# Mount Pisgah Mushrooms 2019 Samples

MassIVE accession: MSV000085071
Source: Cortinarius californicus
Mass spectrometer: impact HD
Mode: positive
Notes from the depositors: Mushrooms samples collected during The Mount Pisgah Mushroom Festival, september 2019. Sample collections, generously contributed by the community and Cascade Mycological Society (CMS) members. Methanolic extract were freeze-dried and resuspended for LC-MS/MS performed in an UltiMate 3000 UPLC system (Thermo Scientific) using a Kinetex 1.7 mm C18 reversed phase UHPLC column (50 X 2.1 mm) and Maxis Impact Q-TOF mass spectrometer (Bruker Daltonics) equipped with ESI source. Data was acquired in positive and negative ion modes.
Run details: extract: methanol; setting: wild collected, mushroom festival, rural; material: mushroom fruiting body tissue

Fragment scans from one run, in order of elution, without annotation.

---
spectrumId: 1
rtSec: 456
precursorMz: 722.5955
MZ: [120.9410,144.0778,158.0585,194.0837,236.1338,364.2777,365.2819,442.3477,456.3309,457.3297,458.3403,460.3594,461.3625,480.3654,496.3680,498.3755,499.3785,599.4999,600.5124,621.4863,622.4924,623.4995,685.4366,719.4540,719.5671,720.4598,720.5770,722.5947]
relInt: [3.2,2.9,3.7,5.2,16.6,8.0,7.1,6.8,3.4,8.7,4.0,45.7,11.6,4.6,2.8,19.8,4.8,5.1,4.4,7.6,5.0,3.3,4.4,4.5,5.7,4.3,16.4,100.0]

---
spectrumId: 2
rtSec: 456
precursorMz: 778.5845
MZ: [184.0541,185.0570,695.5252,696.5289,708.5546,778.5853]
relInt: [100.0,3.3,28.5,10.0,3.2,20.2]

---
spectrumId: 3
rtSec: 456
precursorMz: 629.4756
MZ: [135.0923,165.0310,179.0478,203.0385,223.0764,237.0884,241.0752,282.2700,299.3003,309.1599,310.2961,311.3087,313.2621,317.1987,318.1969,349.2238,365.1007,373.2270,374.2269,567.3885,615.4883,627.2963,627.4708,627.5346,629.4760]
relInt: [1.3,1.3,1.9,1.3,1.5,1.2,1.1,2.2,3.0,1.3,2.1,1.0,1.8,17.0,1.7,1.2,3.5,8.2,1.2,1.2,1.3,1.5,2.2,3.6,100.0]

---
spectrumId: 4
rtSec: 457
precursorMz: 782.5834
MZ: [184.0540,185.0575,695.5246,696.5282,708.5557,782.5892]
relInt: [100.0,5.7,25.7,11.4,3.6,20.2]

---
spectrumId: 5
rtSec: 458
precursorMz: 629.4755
MZ: [122.0696,123.0135,195.0813,197.0633,211.0766,237.0920,267.1036,282.2680,291.1777,299.2932,309.3165,310.2997,313.2599,317.2001,318.2049,340.1409,345.1889,346.2791,349.2193,355.0620,365.0955,373.2372,437.2008,565.5641,627.3369,627.4539,627.5328,629.4750]
relInt: [1.4,2.3,1.6,1.5,1.5,2.2,1.1,1.7,1.7,2.9,1.1,2.7,1.8,14.5,2.1,1.4,1.4,1.2,1.7,1.3,4.0,1.5,1.1,1.6,2.0,1.8,3.2,100.0]

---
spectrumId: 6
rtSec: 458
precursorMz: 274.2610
MZ: [70.0319,88.0468,102.0629,106.0618,117.0443,203.0693,218.0932,230.2330,233.1127,254.2313,256.2483,274.2607]
relInt: [3.3,6.6,3.4,6.4,9.8,4.0,3.5,5.0,2.9,4.1,19.5,100.0]

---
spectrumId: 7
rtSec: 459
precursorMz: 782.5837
MZ: [184.0540,185.0577,695.5236,696.5276,697.5327,708.5551,782.5893]
relInt: [100.0,6.2,33.6,15.3,4.0,4.5,22.0]

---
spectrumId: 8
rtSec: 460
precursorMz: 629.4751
MZ: [105.0429,123.0161,135.0556,181.0662,197.0588,223.0804,281.1224,282.2680,299.2945,300.2952,310.1573,310.2960,313.1613,313.2688,317.1969,365.0960,373.2247,566.5729,571.4171,571.5164,585.5328,626.4982,627.2686,627.3972,627.4662,627.5377,629.4756]
relInt: [5.6,11.4,3.8,4.2,3.7,3.9,3.5,14.0,4.9,4.9,3.6,4.0,13.6,7.7,34.9,6.7,19.1,3.6,4.0,3.7,3.5,4.1,5.8,3.5,11.4,8.8,100.0]

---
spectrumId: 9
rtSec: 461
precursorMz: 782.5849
MZ: [184.0539,185.0571,695.5233,696.5273,697.5283,708.5547,782.5902]
relInt: [100.0,6.0,37.5,19.1,4.4,5.2,27.8]

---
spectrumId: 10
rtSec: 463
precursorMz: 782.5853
MZ: [184.0539,185.0577,207.9810,313.2629,337.2634,415.2732,575.5028,695.5239,696.5270,697.5314,708.5533,782.5912]
relInt: [100.0,6.1,3.4,9.9,8.6,3.0,4.4,47.0,21.6,5.0,6.6,32.3]

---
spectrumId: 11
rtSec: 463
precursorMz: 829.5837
MZ: [123.0931,239.2214,245.2109,263.2230,313.2633,314.2653,315.2713,337.2637,338.2669,513.3051,575.5016,576.5056,577.5114,760.6115]
relInt: [3.4,6.2,3.6,12.5,100.0,20.3,3.4,79.2,19.1,4.0,45.7,19.0,4.9,3.0]

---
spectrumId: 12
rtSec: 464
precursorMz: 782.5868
MZ: [184.0541,185.0565,207.9807,313.2629,415.2769,695.5237,696.5277,697.5337,708.5576,709.5612,782.5923]
relInt: [100.0,5.8,3.3,3.1,4.1,56.2,26.1,5.8,9.3,4.0,39.9]

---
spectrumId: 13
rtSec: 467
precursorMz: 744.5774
MZ: [130.0605,137.0350,181.0680,195.0803,415.2795,461.1996,462.2017,484.3628,485.3643,576.4966,578.5098,600.5083,601.5176,657.5079,658.5121,659.5214,670.5407,671.5475,700.6025,741.4475,741.5489,741.6072,741.6452,742.3758,742.4504,742.5710,742.6235,744.5771]
relInt: [8.2,4.9,3.8,4.1,3.8,20.7,8.4,27.3,4.7,4.9,7.8,4.4,7.6,100.0,52.6,12.4,15.3,9.1,4.8,41.5,13.5,5.2,7.0,4.0,10.7,8.2,4.9,55.7]

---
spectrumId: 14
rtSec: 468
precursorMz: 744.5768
MZ: [84.0505,222.1162,365.1009,393.2878,415.2822,461.2007,461.3028,462.2054,463.2126,484.3586,485.3603,576.5033,578.5181,601.5212,655.4907,657.5076,658.5126,659.5160,670.5325,671.5404,686.5041,700.5903,741.4515,741.5776,741.6440,742.4487,742.5579,744.5767]
relInt: [5.1,8.5,4.4,3.8,4.1,15.2,3.6,5.8,3.8,26.2,4.9,12.3,4.1,5.6,4.6,100.0,35.4,15.0,17.7,9.1,4.2,4.4,24.8,6.0,5.4,20.1,5.0,62.5]

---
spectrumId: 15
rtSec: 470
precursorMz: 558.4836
MZ: [105.0440,122.0772,132.9649,184.9633,191.1596,197.0644,253.0919,264.2533,279.1097,283.2487,365.0953,558.4832]
relInt: [2.7,2.9,3.8,5.2,2.8,2.7,2.9,3.6,2.6,4.3,9.0,100.0]

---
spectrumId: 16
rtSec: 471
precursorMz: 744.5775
MZ: [130.0608,179.0853,181.0657,222.1147,377.2584,393.3062,461.1979,462.1979,463.2144,484.3577,485.3643,599.5015,600.5067,601.5145,622.0335,657.5079,658.5085,659.5134,670.5350,671.5475,685.5060,741.4432,741.5676,741.6386,742.4465,742.5536,742.6640,744.5782]
relInt: [8.4,3.0,4.0,5.7,5.9,5.1,13.9,5.9,3.5,22.9,7.8,3.4,5.2,6.2,3.4,100.0,32.2,11.7,10.5,4.3,3.9,30.0,4.3,5.8,12.8,7.9,3.3,48.1]

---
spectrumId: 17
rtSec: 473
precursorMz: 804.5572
MZ: [86.0665,123.0910,132.0778,137.0329,146.9591,164.9692,184.0526,437.2019,439.2204,502.3304,575.4979,576.5038,599.5037,600.5022,621.4841,622.4894,623.4931,657.5084,717.4448,718.4467,745.4796,746.4816,747.4849,766.4478,801.3558,801.6277,802.6772,804.5525]
relInt: [3.6,3.5,13.5,4.0,84.5,5.0,5.1,6.1,4.7,3.9,16.3,6.0,34.1,10.6,100.0,40.7,10.4,4.0,6.2,6.3,88.1,32.6,9.9,3.8,4.0,6.6,5.2,95.4]

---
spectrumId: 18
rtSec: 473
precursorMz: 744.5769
MZ: [84.0504,122.0757,130.0631,132.0789,194.9844,195.0790,222.1161,331.1735,365.0951,437.1866,451.3138,461.1999,462.2009,463.2184,484.3623,600.5000,622.0298,657.5067,658.5089,659.5066,670.5395,671.5460,741.3828,741.4532,741.6431,742.4477,742.5837,744.5856]
relInt: [5.1,4.3,12.1,3.4,4.5,4.2,7.6,4.7,4.9,3.5,5.2,13.2,4.4,5.3,25.0,6.2,4.7,100.0,60.9,8.4,19.4,7.0,3.6,17.6,9.7,20.6,5.9,44.3]

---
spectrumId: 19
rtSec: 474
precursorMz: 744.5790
MZ: [130.0612,142.9234,153.1041,176.0471,222.1181,311.1328,377.2557,393.3049,415.2711,461.1996,462.2041,484.3625,485.3628,601.5201,657.5095,658.5126,659.5259,670.5383,671.5460,701.5967,741.4518,741.5363,741.6038,741.6740,742.4460,742.5437,742.6319,744.5759]
relInt: [7.8,4.1,4.1,3.7,6.5,3.6,3.4,3.8,3.3,14.6,3.6,18.2,4.6,3.8,100.0,47.2,10.4,18.9,8.6,4.1,22.4,3.7,6.2,3.6,8.2,5.1,3.6,50.1]

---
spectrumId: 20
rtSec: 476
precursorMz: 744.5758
MZ: [130.0614,142.9240,267.1070,379.2765,415.2713,461.2015,466.3396,484.3567,485.3604,486.3566,600.5120,622.0328,657.5075,658.5114,659.5159,670.5399,671.5458,700.5972,741.4390,741.5604,741.6565,742.4495,742.5567,742.6783,744.5768]
relInt: [11.7,3.2,3.4,3.2,4.4,13.8,4.8,18.4,6.9,3.1,5.1,5.8,100.0,48.0,8.8,15.7,6.6,4.3,22.0,6.3,6.5,8.7,5.5,3.2,75.1]

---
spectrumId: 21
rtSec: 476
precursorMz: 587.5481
MZ: [105.0413,123.0550,162.0267,176.0438,176.0864,184.9651,195.0843,197.0610,251.1080,365.0945,405.3290,474.3068,475.3121,530.3705,531.3765,585.2969,585.4426,585.5092,587.5477]
relInt: [1.7,2.8,2.7,3.4,1.5,4.2,1.7,2.1,1.6,5.3,2.5,10.5,2.0,2.1,1.5,2.2,2.1,2.0,100.0]

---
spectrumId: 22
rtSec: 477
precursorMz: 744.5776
MZ: [124.9117,130.0620,222.1136,333.1875,377.2591,461.2036,462.2049,484.3614,485.3596,657.5087,658.5110,659.5134,660.5215,670.5430,671.5415,685.5655,700.5954,741.4475,741.5895,742.4482,744.5761]
relInt: [3.9,9.7,4.8,3.6,3.4,7.6,4.3,12.5,3.2,100.0,48.8,15.5,3.5,23.0,12.6,3.7,3.7,19.7,7.7,12.2,73.5]

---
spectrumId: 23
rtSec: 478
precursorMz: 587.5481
MZ: [123.0142,175.0147,181.0650,184.9589,231.0884,249.0945,251.0726,253.0602,295.1330,311.1233,362.1840,364.2190,365.0987,384.2570,418.2462,474.3090,530.3781,531.3657,584.5189,585.3907,585.4615,585.5231,587.5466]
relInt: [1.4,1.5,2.5,1.6,1.7,1.6,1.8,1.5,1.4,1.9,1.9,1.5,9.5,1.5,2.6,4.4,2.0,1.9,1.5,2.2,1.8,4.5,100.0]

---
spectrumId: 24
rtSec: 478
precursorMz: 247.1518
MZ: [88.0493,124.0615,125.0592,148.0628,165.0931,202.1995,228.2151,230.1145]
relInt: [6.7,100.0,5.4,17.3,12.0,5.9,7.5,5.6]

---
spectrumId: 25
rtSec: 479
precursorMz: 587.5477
MZ: [97.0379,105.0445,123.0185,135.0515,137.0332,162.0288,176.0467,179.0474,184.9598,193.0645,197.0590,200.9586,212.9541,284.2849,321.2132,329.1964,348.2529,351.1694,365.0890,418.2442,492.2192,531.3656,584.5104,585.2610,585.4351,585.5244,587.5491]
relInt: [1.6,1.8,1.6,1.3,1.6,1.3,3.0,1.2,3.6,1.8,2.8,2.7,1.3,1.2,1.3,1.4,1.4,1.3,4.2,1.4,1.5,1.2,1.5,1.3,1.8,2.3,100.0]

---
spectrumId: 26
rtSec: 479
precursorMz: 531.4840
MZ: [105.0418,123.0166,123.0544,134.9785,135.0582,137.0352,139.0499,192.9878,203.0341,251.1135,343.2142,365.0966,366.0970,377.1614,529.3354,529.3948,531.4847]
relInt: [3.5,3.7,2.0,2.3,3.4,4.4,1.9,3.4,2.1,2.8,2.3,35.2,6.6,2.1,3.0,3.4,100.0]

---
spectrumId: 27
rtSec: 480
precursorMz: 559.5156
MZ: [123.0936,176.0469,262.2412,365.0956,557.3860,559.5181]
relInt: [2.2,3.2,4.6,5.0,2.5,100.0]

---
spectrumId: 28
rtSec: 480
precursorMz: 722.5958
MZ: [120.9407,144.0773,149.0739,162.0920,181.0640,236.1340,363.1659,442.3465,443.3511,460.3600,461.3635,462.3660,480.3659,498.3748,499.3822,511.2554,567.3251,599.5011,601.5106,621.4870,622.4893,623.3868,623.5037,624.3915,685.4366,686.4473,719.4616,722.5967]
relInt: [2.9,2.8,5.7,2.3,2.6,14.5,3.4,6.4,2.7,42.9,11.2,2.3,4.7,17.8,4.7,2.9,3.0,3.9,2.5,7.1,3.9,7.2,2.6,2.7,7.5,2.4,3.7,100.0]

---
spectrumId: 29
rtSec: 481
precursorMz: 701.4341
MZ: [123.0157,134.9785,164.0596,181.0631,184.9576,195.0901,221.1119,228.1250,259.0560,365.0981,488.3212,497.2784,645.3663,646.3736,647.3788,657.5058,698.5948,698.9741,699.3768,699.4590,699.5450,699.5870,701.4329]
relInt: [4.9,3.8,3.8,4.8,5.3,4.6,3.9,5.1,3.5,17.2,3.9,3.6,100.0,52.7,9.7,3.7,7.2,3.5,4.0,5.5,9.2,7.4,6.6]

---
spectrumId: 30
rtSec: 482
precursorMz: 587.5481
MZ: [105.0410,123.0158,176.0498,177.0313,181.0652,193.0645,197.0613,221.1014,269.1169,271.1083,281.1221,289.1273,293.1554,339.1686,365.0961,419.2935,585.4393,585.5371,587.5459]
relInt: [1.6,2.2,1.5,1.7,2.1,1.6,2.1,1.6,1.7,2.0,2.2,1.5,1.7,2.3,10.6,1.6,4.6,4.7,100.0]

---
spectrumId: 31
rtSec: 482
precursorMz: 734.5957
MZ: [70.0341,116.0460,163.9880,172.0792,208.1007,236.1333,239.2218,263.2257,313.2682,365.0956,456.3571,470.3503,471.3454,472.3610,473.3560,474.3748,475.3820,480.3641,496.3682,498.3763,499.3835,575.5025,576.5088,577.5085,731.5639,731.6093,732.5731,734.5942]
relInt: [3.0,3.0,3.7,2.9,6.7,18.2,5.9,4.2,3.2,4.8,7.1,8.2,5.0,6.6,3.9,54.0,13.6,3.7,8.0,19.8,3.8,38.8,12.9,3.8,6.7,4.4,15.8,100.0]

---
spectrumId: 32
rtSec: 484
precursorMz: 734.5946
MZ: [116.0426,162.0945,163.9872,172.0760,208.1011,236.1326,239.2236,263.2199,337.2633,365.0961,378.2940,452.3340,456.3663,470.3472,472.3597,474.3757,475.3779,478.3482,480.3663,496.3654,497.3573,498.3724,499.3754,575.5014,576.5043,731.5767,732.5834,734.5952]
relInt: [4.5,3.4,3.3,3.9,3.5,16.9,3.9,3.7,4.1,3.9,4.8,3.5,11.5,7.1,5.9,51.2,13.3,6.2,5.0,7.5,3.1,14.3,4.6,52.8,15.7,3.7,15.1,100.0]

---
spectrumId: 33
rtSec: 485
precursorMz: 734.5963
MZ: [123.0932,154.9887,172.0773,208.0994,236.1348,239.2198,365.0946,378.2880,456.3647,470.3427,472.3616,473.3665,474.3742,475.3886,478.3553,480.3628,496.3560,497.3672,498.3812,499.3756,575.5040,576.5032,577.5154,597.4927,599.5037,731.5762,732.5758,734.5955]
relInt: [3.2,3.8,3.6,5.2,32.6,4.4,5.8,5.8,12.0,15.2,12.4,3.7,60.8,13.1,3.9,5.4,14.1,3.3,21.3,5.7,33.4,12.0,5.7,7.6,3.2,4.3,15.8,100.0]

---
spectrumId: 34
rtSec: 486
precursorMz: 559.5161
MZ: [97.0368,105.0445,123.0629,123.0897,151.0870,176.0457,184.9571,219.0455,251.1079,284.2791,309.1505,365.1064,557.4971,559.5159]
relInt: [2.2,6.3,2.6,2.2,2.3,3.7,2.7,2.6,2.3,2.5,2.6,3.5,4.0,100.0]

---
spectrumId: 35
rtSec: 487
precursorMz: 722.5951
MZ: [120.9425,144.0781,162.0921,200.1078,236.1347,237.1378,365.1000,442.3488,460.3586,461.3643,462.3686,480.3675,498.3766,499.3849,551.3311,599.5211,600.5040,601.5254,621.4869,622.4915,623.4974,685.4373,686.4456,719.4528,720.4688,722.5951]
relInt: [1.8,2.7,1.4,1.8,13.0,1.3,3.1,7.2,40.5,12.3,1.9,5.2,17.4,5.7,1.6,1.5,2.0,1.4,5.2,2.9,3.3,6.7,1.6,4.8,2.2,100.0]

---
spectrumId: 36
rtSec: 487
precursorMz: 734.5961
MZ: [116.0449,144.0780,200.1073,208.1026,236.1334,239.2174,263.2210,365.0964,378.2935,456.3610,470.3444,471.3460,472.3663,474.3732,475.3792,476.3904,496.3653,498.3740,499.3760,575.5034,576.5099,577.5102,597.4954,637.4769,731.4243,731.5607,732.5792,734.5947]
relInt: [6.0,3.8,3.8,5.3,29.1,3.7,5.1,6.0,6.2,9.2,17.3,6.5,15.6,62.9,18.1,4.5,5.6,24.3,10.6,47.3,21.2,4.9,3.9,5.3,4.3,5.8,16.0,100.0]

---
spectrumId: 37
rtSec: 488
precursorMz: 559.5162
MZ: [122.0725,176.0499,184.8725,184.9639,197.0970,200.9581,212.9997,223.0779,236.1388,309.1583,325.1538,365.0974,421.2176,557.2435,557.5099,559.5144]
relInt: [2.9,2.1,2.9,2.3,2.0,4.9,2.2,2.3,2.3,2.1,2.7,8.2,2.1,2.2,2.2,100.0]

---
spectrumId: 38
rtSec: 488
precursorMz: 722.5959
MZ: [120.9409,144.0784,200.1105,236.1336,237.1412,364.2783,442.3506,443.3512,460.3584,461.3611,462.3639,480.3654,481.3637,498.3762,499.3817,551.3254,599.5032,600.5096,621.4852,622.4868,623.5058,685.4377,686.4402,719.4556,719.5642,720.4653,720.5890,722.5951]
relInt: [1.6,1.2,1.6,10.1,1.7,1.7,5.3,1.6,37.4,11.3,2.2,5.0,2.3,15.8,5.3,1.6,2.0,1.8,6.6,3.2,1.7,7.6,1.4,4.6,1.5,2.1,1.9,100.0]

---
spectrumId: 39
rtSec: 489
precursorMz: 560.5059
MZ: [124.0277,162.0303,171.0424,184.9619,209.0600,255.1044,282.2655,295.1396,329.1498,365.0923,499.4316,557.2820,557.4860,560.5049]
relInt: [3.0,3.5,3.3,8.9,3.7,3.4,3.0,3.7,2.8,9.2,2.9,3.1,2.8,100.0]

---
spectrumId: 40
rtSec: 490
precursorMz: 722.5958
MZ: [120.9410,144.0791,236.1336,237.1386,365.0963,439.2155,442.3493,460.3584,461.3605,462.3694,480.3684,481.3759,498.3771,499.3783,599.5052,600.5080,601.5251,621.4847,622.4911,623.4933,624.5164,685.4340,686.4432,719.4571,719.5692,720.4668,722.5956]
relInt: [2.6,3.2,18.3,1.5,2.1,1.3,8.0,43.2,10.8,1.5,4.2,2.0,16.8,5.7,4.7,2.4,1.6,3.8,2.6,1.5,1.3,6.0,2.2,5.3,1.3,2.5,100.0]

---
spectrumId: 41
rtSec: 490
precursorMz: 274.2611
MZ: [80.0321,88.0472,102.0629,105.0424,106.0590,129.0467,179.0632,203.0671,205.0903,212.2215,218.1022,230.2364,256.2490,257.2546,274.2615]
relInt: [1.9,11.5,5.2,1.8,8.3,3.0,2.0,2.3,1.9,1.7,2.0,6.5,15.2,3.5,100.0]

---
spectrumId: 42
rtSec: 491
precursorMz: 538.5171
MZ: [93.0074,105.0434,123.0167,191.0170,193.0664,200.9599,251.1128,252.2565,256.2496,264.2542,265.2523,281.2740,282.2672,283.2658,284.2823,299.2931,335.1998,341.1960,363.1669,365.0937,365.1525,367.1589,367.1982,408.4162,499.2816,535.2413,535.3950,538.5200]
relInt: [4.7,4.3,4.5,4.5,4.5,6.1,4.8,10.8,6.0,100.0,9.1,4.3,53.4,10.8,8.0,7.6,4.6,5.1,5.1,5.5,4.3,5.4,4.3,9.6,8.4,4.5,5.6,7.1]

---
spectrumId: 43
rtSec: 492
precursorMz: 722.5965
MZ: [120.9396,144.0775,236.1368,237.1394,337.2650,365.0953,442.3474,443.3551,460.3591,461.3669,462.3681,480.3670,498.3752,499.3778,599.5010,600.5100,607.3865,621.4827,622.4971,623.4980,639.4988,640.5014,685.4370,686.4487,719.4569,720.4700,720.5685,722.5954]
relInt: [1.9,2.2,16.1,1.5,1.6,1.2,4.7,1.7,40.6,8.6,1.9,3.8,14.7,6.8,2.7,1.2,1.4,2.5,1.5,2.0,2.0,1.5,5.9,2.6,2.7,1.5,1.6,100.0]

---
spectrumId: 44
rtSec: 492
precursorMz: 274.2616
MZ: [88.0466,100.0467,105.0414,106.0589,117.0489,137.0749,155.0639,179.0661,204.0755,205.0833,218.0932,230.1275,230.2298,254.2334,255.2365,256.2488,257.2601,272.1647,274.2605]
relInt: [7.7,3.9,3.4,8.1,2.7,2.5,4.1,2.3,2.5,2.3,3.7,3.1,2.7,2.8,2.4,18.1,3.0,2.2,100.0]

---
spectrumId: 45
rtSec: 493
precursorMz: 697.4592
MZ: [80.9174,82.9139,95.0578,120.9404,158.0602,194.0851,239.2243,263.2231,337.2631,340.2789,364.2766,365.2814,415.2156,432.3258,433.3297,439.2322,456.3265,575.5055,576.5091,577.5094,597.4868,598.4886,599.4954,639.4962,640.5011,694.5623,695.4639,695.5626]
relInt: [17.4,8.1,6.4,18.4,15.3,25.2,7.4,7.6,7.1,13.0,19.1,5.7,4.9,26.3,7.3,5.4,8.0,89.3,21.9,9.8,100.0,49.1,18.1,59.6,23.3,25.9,45.3,17.1]

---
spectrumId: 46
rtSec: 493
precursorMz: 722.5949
MZ: [120.9404,144.0769,236.1348,237.1373,442.3478,460.3592,461.3617,462.3647,480.3672,481.3627,498.3737,499.3780,551.3318,599.5082,601.5103,607.3909,621.4882,622.4995,623.4995,639.4922,640.5009,663.4673,685.4387,686.4464,719.4508,720.4755,720.5801,722.5954]
relInt: [1.6,1.4,17.0,2.9,6.8,35.6,11.4,2.6,4.1,1.9,13.0,6.6,2.0,4.0,1.7,2.3,3.6,3.5,2.8,2.4,2.1,1.8,7.1,2.7,4.2,1.7,1.9,100.0]

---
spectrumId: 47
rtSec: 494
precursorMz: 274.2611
MZ: [88.0460,100.0515,101.0310,106.0600,117.0433,179.0667,203.0648,205.0866,230.1249,231.1055,233.1207,254.2324,256.2504,272.1340,274.2614]
relInt: [5.5,2.2,1.7,7.2,2.5,2.5,2.3,2.5,2.0,2.0,2.1,4.7,17.9,2.2,100.0]

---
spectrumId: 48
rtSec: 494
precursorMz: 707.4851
MZ: [365.1015,446.3398,495.2650,551.3313,552.3223,607.3950,639.4964,640.5003,641.5009,663.4539,664.4623]
relInt: [4.9,4.8,6.6,4.1,4.1,12.7,100.0,54.3,7.1,7.6,3.5]

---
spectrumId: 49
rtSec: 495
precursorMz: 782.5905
MZ: [162.9762,184.0542,185.0571,415.2762,639.4964,640.5004,695.5247,696.5279,697.5334,708.5569,709.5508,722.5941,782.5945]
relInt: [3.9,100.0,4.7,7.0,7.6,3.6,89.6,45.1,9.2,13.5,4.8,5.0,57.0]

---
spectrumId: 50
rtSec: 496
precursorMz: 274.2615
MZ: [86.0309,88.0457,102.0635,106.0572,109.0728,217.1631,230.1261,230.2331,231.2363,254.2366,256.2501,257.2540,272.3103,274.2604]
relInt: [2.8,3.8,6.8,7.8,2.6,2.5,3.4,4.6,3.6,3.6,16.7,6.3,3.0,100.0]

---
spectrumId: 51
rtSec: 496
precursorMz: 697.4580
MZ: [80.9181,82.9152,120.9404,148.0762,158.0590,194.0837,235.1096,337.2664,340.2742,341.2791,364.2767,365.2803,432.3288,439.2246,456.3277,457.3355,470.3425,575.5026,576.5085,597.4837,598.4907,599.4896,639.4970,640.4980,641.4948,694.5601,695.4588,695.5657]
relInt: [37.7,10.2,9.9,6.0,8.1,19.0,4.8,9.1,15.5,5.1,24.4,4.4,17.2,5.8,10.7,5.5,5.5,49.8,21.8,61.1,20.0,4.6,100.0,48.1,12.1,21.7,20.9,7.8]
